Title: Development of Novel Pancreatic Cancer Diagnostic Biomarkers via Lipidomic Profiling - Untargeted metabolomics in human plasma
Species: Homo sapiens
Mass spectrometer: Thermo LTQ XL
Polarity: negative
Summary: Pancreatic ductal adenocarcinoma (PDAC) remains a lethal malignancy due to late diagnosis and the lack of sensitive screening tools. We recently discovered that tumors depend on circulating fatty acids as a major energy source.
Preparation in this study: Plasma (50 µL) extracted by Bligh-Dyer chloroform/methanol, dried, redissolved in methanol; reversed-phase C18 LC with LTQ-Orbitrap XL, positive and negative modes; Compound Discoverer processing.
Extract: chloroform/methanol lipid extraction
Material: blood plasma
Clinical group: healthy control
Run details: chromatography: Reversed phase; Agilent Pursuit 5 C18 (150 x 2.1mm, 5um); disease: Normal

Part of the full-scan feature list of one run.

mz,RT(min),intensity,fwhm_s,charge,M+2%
89.0,0.51,6.0e4,5,-,-
91.0,0.75,4.4e5,3,-,-
170.9,0.75,9.4e4,15,-,-
114.0,0.94,4.3e4,9,-,-
306.9,0.97,4.5e4,8,-,-
162.9,1.04,5.7e5,13,-,-
344.0,1.05,5.0e5,3,-,-
140.9,1.05,2.0e5,3,-,-
94.9,1.08,2.5e6,10,-,-
150.9,1.08,1.9e6,7,-,-
152.9,1.08,1.9e6,7,-,-
268.8,1.08,1.5e6,6,-,-
210.8,1.08,1.1e6,7,-,-
270.8,1.08,9.5e5,6,-,-
266.8,1.08,9.1e5,6,-,-
208.8,1.08,8.8e5,7,-,-
154.9,1.08,6.2e5,6,-,-
212.8,1.08,5.4e5,3,-,-
96.9,1.08,4.6e5,4,-,-
220.9,1.11,6.0e5,9,-,-
218.9,1.12,6.1e5,9,-,-
278.8,1.12,5.3e5,8,-,-
276.8,1.12,4.2e5,5,-,-
215.0,1.13,3.8e6,17,-,-
92.9,1.13,2.0e6,10,-,-
217.0,1.13,1.2e6,17,-,-
160.9,1.13,7.9e5,10,-,-
170.9,1.18,4.6e5,8,-,-
103.0,1.21,2.5e6,10,-,-
225.1,1.21,2.2e6,11,-,-
105.0,1.21,8.8e5,10,-,-
179.1,1.22,2.5e6,12,-,-
113.0,1.22,1.8e6,7,-,-
228.9,1.22,4.6e5,7,-,-
157.0,1.24,9.1e5,7,-,-
147.0,1.28,6.3e5,8,-,-
269.1,1.29,2.5e6,8,-,-
89.0,1.29,1.3e6,8,-,-
201.0,1.29,5.0e5,4,-,-
187.0,1.31,8.3e5,3,-,-
